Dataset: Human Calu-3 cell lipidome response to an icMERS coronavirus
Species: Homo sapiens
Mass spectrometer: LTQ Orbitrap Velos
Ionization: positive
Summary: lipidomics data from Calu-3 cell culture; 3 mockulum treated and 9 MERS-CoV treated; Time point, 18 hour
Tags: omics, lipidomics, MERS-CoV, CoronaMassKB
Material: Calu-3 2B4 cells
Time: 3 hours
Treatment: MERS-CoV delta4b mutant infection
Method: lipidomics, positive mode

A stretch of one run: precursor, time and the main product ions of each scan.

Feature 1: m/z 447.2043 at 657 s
• 141.068,231
• 289.072,393
• 297.106,287
• 307.147,173
• 335.082,311
• 353.169,6875
• 391.155,10000
• 429.290,299
• 430.307,361
• 431.123,242

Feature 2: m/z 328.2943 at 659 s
• 98.984,943
• 105.033,3818
• 106.037,1393
• 154.087,739
• 205.086,2397
• 206.088,2095
• 208.120,1016
• 224.081,766
• 292.224,10000
• 310.152,4308

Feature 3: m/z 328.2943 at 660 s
• 205.145,598
• 206.140,771
• 208.114,695
• 209.068,10000
• 251.086,614
• 253.124,490
• 292.197,4368
• 293.173,522
• 310.249,6406
• 311.279,2581

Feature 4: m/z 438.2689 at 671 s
• 141.851,570
• 204.036,588
• 291.192,889
• 304.250,847
• 318.239,1935
• 321.199,1047
• 323.216,861
• 337.230,10000
• 375.247,1085
• 393.258,1393

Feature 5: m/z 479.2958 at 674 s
• 210.154,661
• 278.160,701
• 391.346,674
• 392.428,1765
• 417.269,696
• 419.471,1954
• 421.394,1204
• 444.467,655
• 461.394,10000
• 462.330,3608

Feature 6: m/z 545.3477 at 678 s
• 249.985,1039
• 351.302,1464
• 447.252,1209
• 485.320,1534
• 486.521,1212
• 487.362,1455
• 509.478,1973
• 510.492,1159
• 527.460,10000
• 528.562,5371

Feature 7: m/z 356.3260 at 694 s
• 255.122,1549
• 256.252,2166
• 267.076,1236
• 270.133,2402
• 284.293,2151
• 296.196,1938
• 310.368,1615
• 318.290,3992
• 338.274,10000
• 339.322,3044

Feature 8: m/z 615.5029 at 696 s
• 318.216,10000
• 320.293,7358
• 556.328,1760
• 557.461,3323
• 572.340,1470
• 588.368,1627
• 597.480,8271
• 598.486,6079
• 599.524,2321
• 615.501,6880

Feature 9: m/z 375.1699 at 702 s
• 263.046,5830
• 319.109,10000
• 375.172,4429

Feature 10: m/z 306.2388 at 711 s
• 222.124,379
• 223.107,194
• 288.232,882
• 306.240,10000

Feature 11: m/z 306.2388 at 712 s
• 106.931,563
• 184.123,467
• 222.177,1004
• 250.197,532
• 252.315,10000
• 262.287,498
• 271.318,1739
• 278.261,490
• 288.193,7706
• 289.210,6190

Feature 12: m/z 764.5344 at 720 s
• 243.134,555
• 261.231,1057
• 278.205,4941
• 375.234,517
• 431.225,2144
• 487.290,10000
• 579.663,1000
• 666.555,207
• 729.574,607
• 746.526,200

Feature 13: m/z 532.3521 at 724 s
• 431.223,2957
• 487.286,10000
• 514.385,192
• 515.374,1056

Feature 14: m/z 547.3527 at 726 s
• 249.916,1035
• 278.343,562
• 390.963,638
• 453.410,566
• 462.231,607
• 487.338,10000
• 489.178,702
• 529.438,3010
• 530.430,3457
• 539.017,798

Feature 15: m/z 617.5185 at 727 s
• 320.301,10000
• 470.360,1093
• 503.362,1221
• 545.471,2571
• 559.468,8545
• 561.316,1627
• 582.382,1171
• 599.626,4817
• 600.631,2761
• 608.995,1149

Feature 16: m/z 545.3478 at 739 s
• 263.199,4979
• 309.239,2261
• 328.051,2521
• 447.337,3557
• 487.472,1882
• 510.714,4217
• 520.550,3776
• 526.946,4141
• 527.651,10000
• 528.461,2537

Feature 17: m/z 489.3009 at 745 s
• 128.953,158
• 195.036,366
• 196.037,162
• 320.112,799
• 321.115,1114
• 375.171,765
• 376.175,6660
• 377.178,10000
• 432.236,740
• 433.241,2695

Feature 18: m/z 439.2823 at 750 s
• 231.111,727
• 233.231,551
• 351.180,476
• 352.317,311
• 379.175,563
• 393.414,856
• 403.440,814
• 411.416,1044
• 421.309,10000
• 422.315,1317

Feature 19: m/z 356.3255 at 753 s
• 233.169,2250
• 234.145,2142
• 256.215,1846
• 284.239,3108
• 300.133,1705
• 302.292,1517
• 318.320,9980
• 320.306,1525
• 338.366,10000
• 339.212,4607

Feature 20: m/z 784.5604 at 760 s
• 208.005,2915
• 280.302,10000
• 296.275,1487
• 487.394,4619
• 577.759,2830
• 599.577,3313
• 686.632,3413
• 699.631,2466
• 766.678,9775
• 767.624,8882

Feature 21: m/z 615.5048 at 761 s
• 318.208,10000
• 320.271,1764
• 333.227,1267
• 389.346,823
• 390.325,1416
• 531.447,1747
• 597.538,4099
• 598.484,2432
• 599.585,753
• 600.656,803

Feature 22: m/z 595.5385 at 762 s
• 403.215,4501
• 503.123,2623
• 535.367,2152
• 537.514,4492
• 539.381,9059
• 550.533,2572
• 559.824,2614
• 577.424,10000
• 578.272,6577
• 587.421,3560

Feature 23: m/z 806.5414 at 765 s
• 320.276,10000
• 509.369,4954
• 605.698,1053
• 606.696,1365
• 607.676,6807
• 621.713,2069
• 701.575,306
• 719.678,968
• 788.656,1986
• 789.733,375

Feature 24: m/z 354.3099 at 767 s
• 102.982,3079
• 175.089,1432
• 212.157,182
• 256.200,264
• 280.291,139
• 282.248,239
• 318.334,10000
• 319.013,216
• 336.408,918
• 337.360,718

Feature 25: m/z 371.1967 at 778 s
• 116.968,1127
• 159.015,267
• 192.897,204
• 195.036,10000
• 268.263,2300
• 268.949,719
• 310.996,801
• 315.135,1942
• 329.007,911
• 353.043,430

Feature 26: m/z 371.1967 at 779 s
• 195.003,1871
• 259.232,1288
• 268.276,10000
• 295.080,1116
• 311.189,892
• 315.148,8281
• 325.167,708
• 329.037,6436
• 353.157,5078
• 355.144,1089

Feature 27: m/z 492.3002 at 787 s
• 104.107,1196
• 116.968,914
• 126.080,641
• 184.073,10000
• 195.036,5542
• 342.698,697
• 380.065,681
• 380.260,759
• 391.153,654
• 465.454,715

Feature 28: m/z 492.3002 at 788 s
• 184.082,2830
• 194.949,10000
• 324.255,707
• 380.244,873
• 393.231,2411
• 432.288,1344
• 433.476,1749
• 436.281,691
• 474.353,8984
• 475.358,5566

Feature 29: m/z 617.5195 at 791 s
• 318.350,380
• 320.276,10000
• 519.472,208
• 557.348,438
• 558.368,207
• 559.541,616
• 561.154,481
• 581.540,355
• 599.449,1346
• 600.592,1482

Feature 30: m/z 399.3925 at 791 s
• 98.984,550
• 101.096,1256
• 125.000,369
• 143.010,1554
• 199.073,10000
• 200.201,803
• 225.089,194
• 243.099,424
• 299.161,2937
• 381.207,162

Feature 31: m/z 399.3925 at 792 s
• 199.009,1577
• 200.136,1992
• 299.126,10000
• 381.379,148

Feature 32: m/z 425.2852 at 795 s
• 280.340,1198
• 337.372,1037
• 353.310,2300
• 365.319,2372
• 369.333,1658
• 379.398,1330
• 389.447,2351
• 406.668,1163
• 407.346,10000
• 408.435,7259

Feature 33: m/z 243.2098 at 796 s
• 121.066,2661
• 131.082,4912
• 145.070,4370
• 147.084,2852
• 159.112,6792
• 173.059,10000
• 187.051,6191
• 201.143,4028
• 215.109,3088
• 225.154,6934

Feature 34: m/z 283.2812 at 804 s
• 164.132,249
• 177.084,363
• 178.106,241
• 185.122,231
• 192.162,211
• 227.155,389
• 247.209,851
• 248.226,5010
• 265.234,2888
• 266.240,10000

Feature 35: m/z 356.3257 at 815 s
• 116.139,3281
• 181.976,2999
• 206.933,3822
• 234.119,6975
• 262.023,3086
• 318.241,10000
• 318.904,3554
• 320.256,5256

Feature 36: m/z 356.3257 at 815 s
• 234.216,1234
• 256.218,1698
• 279.220,1125
• 284.312,3140
• 296.248,1411
• 313.253,1504
• 318.384,5234
• 320.332,3513
• 338.287,10000
• 339.412,4392

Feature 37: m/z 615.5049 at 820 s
• 318.201,10000
• 319.250,655
• 320.187,1630
• 416.286,859
• 475.459,570
• 476.416,736
• 529.360,755
• 555.685,558
• 597.582,811
• 598.553,1885

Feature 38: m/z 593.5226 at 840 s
• 195.078,3245
• 208.033,1266
• 296.274,2800
• 399.316,1344
• 506.367,1332
• 535.304,1665
• 575.452,10000
• 576.240,6089
• 577.320,1416
• 584.670,1439

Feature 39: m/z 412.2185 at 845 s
• 257.089,374
• 298.078,153
• 313.152,1976
• 328.163,205
• 352.179,398
• 355.150,10000
• 356.158,7993
• 369.215,504
• 370.187,118
• 412.220,7695

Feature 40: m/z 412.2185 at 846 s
• 313.125,840
• 328.238,148
• 352.242,607
• 355.167,3240
• 356.190,10000
• 357.141,507
• 369.230,1461
• 370.306,103
• 394.312,261
• 395.358,248

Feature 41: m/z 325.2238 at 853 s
• 205.095,2313
• 226.179,728
• 269.209,624
• 277.180,584
• 279.223,578
• 289.226,1633
• 290.247,10000
• 294.267,4634
• 307.265,8833
• 308.246,723

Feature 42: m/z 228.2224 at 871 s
• 96.087,262
• 111.084,371
• 130.101,287
• 136.176,323
• 144.142,256
• 158.076,347
• 191.220,865
• 193.139,4226
• 210.178,2991
• 211.170,10000

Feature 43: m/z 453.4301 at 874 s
• 108.020,2150
• 180.222,1817
• 192.163,1835
• 227.141,1772
• 312.261,10000
• 341.735,1795
• 409.835,2024
• 435.395,2292

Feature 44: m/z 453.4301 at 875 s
• 192.202,274
• 210.183,337
• 226.196,5679
• 227.208,10000
• 228.194,5635
• 312.305,1024
• 393.337,344
• 395.276,327
• 435.380,1471
• 436.356,690

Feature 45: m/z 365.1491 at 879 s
• 123.117,76
• 149.060,87
• 243.138,107
• 245.093,146
• 247.073,289
• 263.197,85
• 326.038,74
• 347.253,90
• 347.296,80
• 365.151,10000

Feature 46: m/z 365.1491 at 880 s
• 243.171,1227
• 245.065,1488
• 247.116,1617
• 291.149,1193
• 305.227,2993
• 307.176,2118
• 309.150,979
• 329.308,1042
• 347.193,10000
• 348.196,1405

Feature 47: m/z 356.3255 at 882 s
• 227.051,2137
• 268.037,297
• 282.032,247
• 298.056,321
• 313.242,687
• 318.294,727
• 320.263,10000
• 321.250,263
• 338.237,1471
• 339.263,2605

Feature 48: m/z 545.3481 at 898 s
• 155.059,647
• 184.073,2372
• 186.022,1492
• 266.136,10000
• 268.850,667
• 282.135,1354
• 284.130,1083
• 302.306,688
• 392.832,775
• 424.174,662

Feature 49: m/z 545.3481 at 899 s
• 207.954,1819
• 266.205,8342
• 282.215,5136
• 284.123,6450
• 369.254,1792
• 459.416,2248
• 460.467,1912
• 486.503,1893
• 527.400,10000
• 528.391,6283

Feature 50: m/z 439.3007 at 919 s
• 214.146,2517
• 226.151,4534
• 351.337,210
• 365.347,205
• 367.172,467
• 379.352,362
• 383.096,437
• 421.238,1792
• 422.364,665
• 439.304,10000

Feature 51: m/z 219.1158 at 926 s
• 91.126,10000
• 135.106,2739
• 140.993,8013
• 149.017,3137
• 159.078,2238
• 163.189,2773
• 173.147,2194
• 177.141,2776
• 178.006,4392
• 201.201,8052

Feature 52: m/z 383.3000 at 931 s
• 247.250,820
• 261.234,2235
• 309.313,726
• 311.336,1193
• 320.264,775
• 323.345,1860
• 325.338,1400
• 327.263,847
• 347.306,844
• 365.332,10000

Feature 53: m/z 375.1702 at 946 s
• 263.047,10000
• 291.194,366
• 319.109,9214
• 375.172,2218

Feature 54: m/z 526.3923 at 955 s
• 227.140,2034
• 341.344,122
• 385.248,7549
• 508.403,1488
• 509.398,10000

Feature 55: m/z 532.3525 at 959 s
• 319.109,409
• 375.172,10000
• 431.234,8763
• 487.297,3308
• 532.354,773

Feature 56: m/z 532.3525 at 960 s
• 375.230,169
• 431.263,2588
• 487.336,10000

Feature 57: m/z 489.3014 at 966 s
• 210.110,1136
• 263.047,233
• 264.052,383
• 319.109,729
• 320.113,2922
• 321.115,2759
• 375.173,967
• 376.175,5806
• 377.178,10000
• 433.241,704

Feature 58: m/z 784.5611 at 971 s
• 245.158,466
• 263.182,527
• 280.220,952
• 281.218,478
• 298.226,10000
• 431.220,315
• 487.325,2161
• 728.558,3215
• 764.955,208
• 766.503,6582

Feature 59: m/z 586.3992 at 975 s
• 387.346,1439
• 431.296,1353
• 487.418,10000
• 526.360,6318
• 530.260,1120
• 544.273,1238
• 545.323,1420
• 551.339,1405
• 568.537,8071
• 569.469,2854

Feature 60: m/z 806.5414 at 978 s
• 320.286,10000
• 509.357,1257
• 605.674,328
• 606.635,500
• 607.671,2876
• 621.754,813
• 647.516,376
• 701.661,238
• 719.617,412
• 788.687,359

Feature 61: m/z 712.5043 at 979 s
• 164.922,158
• 319.109,2314
• 375.172,10000
• 379.218,139
• 431.234,1027
• 531.261,296
• 567.775,153
• 610.672,152
• 671.161,168
• 695.014,134

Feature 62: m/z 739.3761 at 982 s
• 432.392,2166
• 487.295,9961
• 488.340,10000
• 545.322,6196
• 554.523,2188
• 641.589,8281
• 681.167,2059
• 703.011,2185
• 722.064,5430
• 722.702,2083

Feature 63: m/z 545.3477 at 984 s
• 104.107,3965
• 105.110,500
• 184.073,10000
• 185.077,1755
• 220.129,122
• 224.205,111
• 276.266,119
• 304.742,106
• 526.328,185
• 527.330,776

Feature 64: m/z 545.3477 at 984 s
• 184.009,4048
• 185.058,768
• 266.162,170
• 318.319,213
• 485.310,1754
• 500.745,110
• 513.357,169
• 526.419,5410
• 527.423,10000
• 528.394,257

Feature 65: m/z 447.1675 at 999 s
• 141.115,786
• 215.125,986
• 223.032,1456
• 259.012,2172
• 271.301,1934
• 279.127,2737
• 289.159,748
• 335.171,9546
• 391.171,10000
• 429.384,986

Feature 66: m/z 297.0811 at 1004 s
• 137.070,209
• 151.106,176
• 219.058,806
• 225.198,241
• 233.168,196
• 261.189,705
• 262.244,440
• 279.203,4548
• 280.259,2081
• 281.036,10000

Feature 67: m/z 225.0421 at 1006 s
• 105.042,659
• 137.149,640
• 165.144,1030
• 179.165,1017
• 182.182,988
• 189.139,1471
• 207.124,10000
• 208.148,2380
• 208.990,9648
• 211.003,1520

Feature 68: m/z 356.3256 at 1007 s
• 90.960,238
• 167.054,233
• 233.256,249
• 234.787,239
• 246.229,267
• 267.000,590
• 267.999,1826
• 285.009,906
• 286.010,2549
• 320.256,10000

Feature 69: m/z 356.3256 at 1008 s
• 267.032,665
• 268.095,1230
• 268.979,456
• 284.977,431
• 286.082,452
• 287.162,316
• 300.225,286
• 320.263,10000
• 338.334,865
• 339.243,519

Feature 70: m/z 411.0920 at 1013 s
• 216.975,5327
• 256.319,1503
• 299.242,2136
• 351.206,1738
• 354.274,8843
• 355.229,2808
• 392.285,7129
• 393.395,10000
• 394.305,3479
• 395.381,3000

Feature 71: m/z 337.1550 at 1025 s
• 221.268,700
• 263.111,555
• 265.261,563
• 277.230,721
• 279.262,758
• 281.268,484
• 291.174,635
• 295.150,914
• 301.282,1130
• 319.268,10000

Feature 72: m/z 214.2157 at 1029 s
• 111.075,1158
• 114.058,1740
• 154.177,1616
• 155.106,881
• 156.171,1086
• 157.142,3296
• 158.014,6831
• 179.166,2830
• 196.216,4243
• 197.119,10000

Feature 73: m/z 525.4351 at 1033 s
• 170.117,2952
• 188.128,681
• 227.200,1500
• 228.202,1147
• 280.264,478
• 340.292,722
• 362.275,651
• 464.224,1205
• 481.232,960
• 482.235,10000

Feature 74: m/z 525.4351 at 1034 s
• 170.003,3994
• 188.008,10000
• 280.174,2825
• 340.265,707
• 464.275,2712
• 465.229,522
• 466.709,1326
• 467.401,7891
• 482.268,2205
• 507.320,1991

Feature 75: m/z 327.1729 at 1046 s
• 105.019,667
• 205.029,792
• 207.051,10000
• 249.131,663
• 251.004,4285
• 266.986,861
• 284.339,1504
• 292.264,1133
• 309.235,4961
• 310.236,1411

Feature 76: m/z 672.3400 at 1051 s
• 574.628,1080
• 576.628,919
• 596.548,1342
• 612.246,2104
• 614.520,1255
• 617.386,4282
• 636.392,900
• 637.561,1566
• 654.619,5273
• 655.631,10000

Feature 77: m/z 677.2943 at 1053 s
• 184.071,126
• 194.116,122
• 409.174,2327
• 410.174,190
• 471.128,598
• 550.875,111
• 552.967,102
• 621.234,2233
• 622.235,366
• 677.296,10000

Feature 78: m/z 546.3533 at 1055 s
• 183.999,10000
• 207.970,314
• 335.304,196
• 441.374,465
• 459.370,352
• 485.337,300
• 511.094,171
• 528.405,8193
• 529.414,5063
• 538.016,182

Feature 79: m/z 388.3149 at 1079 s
• 96.043,733
• 128.953,707
• 133.085,1322
• 133.974,591
• 206.222,618
• 269.247,4119
• 304.320,580
• 330.265,604
• 341.725,631
• 388.317,10000

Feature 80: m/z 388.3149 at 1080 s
• 269.206,2074
• 283.249,586
• 304.271,928
• 325.152,684
• 328.229,597
• 332.111,897
• 343.317,1017
• 353.398,489
• 370.293,4858
• 371.312,10000

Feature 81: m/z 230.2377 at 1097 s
• 89.031,5682
• 100.045,1446
• 102.037,10000
• 103.114,7843
• 116.083,4331
• 117.107,2713
• 130.050,1568
• 131.164,1676
• 144.043,1232
• 159.164,1612

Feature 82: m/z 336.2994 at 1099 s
• 200.094,2654
• 225.991,2877
• 266.143,1503
• 276.237,2003
• 280.222,4417
• 294.206,2420
• 301.277,2137
• 318.240,10000
• 319.311,8476
• 334.153,1429

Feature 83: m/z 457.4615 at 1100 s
• 228.177,5391
• 229.185,10000
• 230.165,5430
• 439.356,218

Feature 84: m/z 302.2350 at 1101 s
• 116.896,203
• 122.154,169
• 126.152,189
• 221.059,198
• 224.277,276
• 251.212,231
• 278.180,189
• 284.297,502
• 298.147,205
• 302.235,10000

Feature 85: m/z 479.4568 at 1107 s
• 235.220,373
• 250.237,3804
• 251.210,7593
• 252.209,10000
• 273.077,363
• 367.188,480
• 419.375,812
• 420.384,452
• 461.375,2539
• 462.418,733

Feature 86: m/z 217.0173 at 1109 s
• 133.167,7314
• 135.066,5879
• 147.067,7231
• 154.933,3455
• 157.120,3760
• 161.064,10000
• 173.082,4111
• 175.132,6987
• 189.169,4768
• 199.125,6895

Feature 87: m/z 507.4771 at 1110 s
• 104.107,767
• 117.157,736
• 166.088,10000
• 279.702,4271
• 280.202,2107
• 281.153,1495
• 299.168,1276
• 334.204,1955
• 371.876,748
• 426.747,735

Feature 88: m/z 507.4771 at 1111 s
• 280.267,2523
• 394.383,1565
• 420.341,1393
• 422.305,1777
• 431.327,2470
• 447.355,1212
• 449.420,1677
• 471.366,1490
• 489.395,10000
• 490.394,5701

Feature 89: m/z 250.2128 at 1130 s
• 121.038,4546
• 135.058,1938
• 147.026,1288
• 190.046,1544
• 191.150,3997
• 204.131,1892
• 215.178,2878
• 231.142,3770
• 232.198,10000
• 233.161,4685

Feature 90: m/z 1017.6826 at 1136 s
• 104.107,1503
• 125.000,176
• 184.073,10000
• 185.077,137
• 258.110,121
• 478.329,537
• 496.339,2964
• 497.341,199
• 504.344,157
• 522.355,711

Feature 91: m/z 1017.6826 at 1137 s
• 478.370,1553
• 496.363,9648
• 504.369,1216
• 510.397,890
• 522.374,10000
• 536.427,576
• 624.870,203
• 625.504,3723
• 679.446,587
• 958.730,248

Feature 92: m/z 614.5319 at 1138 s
• 140.098,417
• 363.363,299
• 389.346,134
• 460.527,1140
• 475.497,2861
• 501.595,1022
• 502.514,10000
• 503.119,334
• 542.606,202
• 599.588,280

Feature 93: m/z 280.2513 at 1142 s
• 163.092,470
• 164.076,654
• 165.104,489
• 178.126,477
• 223.175,370
• 243.198,396
• 244.185,3550
• 245.202,4526
• 262.236,8823
• 263.211,10000

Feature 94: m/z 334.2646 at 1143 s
• 212.166,2395
• 222.127,3483
• 250.191,2095
• 278.165,2665
• 292.160,2027
• 293.069,2093
• 299.280,4957
• 304.291,8834
• 316.291,7845
• 317.350,10000

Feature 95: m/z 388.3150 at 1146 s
• 259.936,280
• 273.005,259
• 291.150,292
• 328.956,321
• 370.277,331
• 388.318,10000

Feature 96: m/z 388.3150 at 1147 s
• 235.216,673
• 311.116,751
• 328.296,1188
• 330.232,822
• 331.175,689
• 332.274,1184
• 342.351,748
• 347.206,1158
• 370.295,3503
• 371.232,10000

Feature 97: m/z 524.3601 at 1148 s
• 124.961,172
• 183.993,9229
• 184.976,3340
• 185.965,2457
• 273.160,154
• 274.111,126
• 339.312,346
• 504.417,255
• 506.363,10000
• 507.338,378

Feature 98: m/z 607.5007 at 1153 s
• 294.231,1458
• 296.290,916
• 328.154,1171
• 547.535,857
• 549.342,1382
• 551.568,1448
• 571.627,746
• 589.634,10000
• 590.638,2367
• 599.068,1732

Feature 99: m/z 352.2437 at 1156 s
• 193.158,448
• 194.133,853
• 210.095,552
• 292.079,769
• 293.314,499
• 310.253,1372
• 316.219,415
• 317.342,1265
• 334.363,9346
• 335.366,10000

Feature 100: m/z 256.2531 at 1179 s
• 150.112,290
• 164.130,326
• 171.088,286
• 185.131,305
• 219.216,379
• 220.187,5532
• 221.173,1735
• 237.294,372
• 238.193,10000
• 239.167,3003
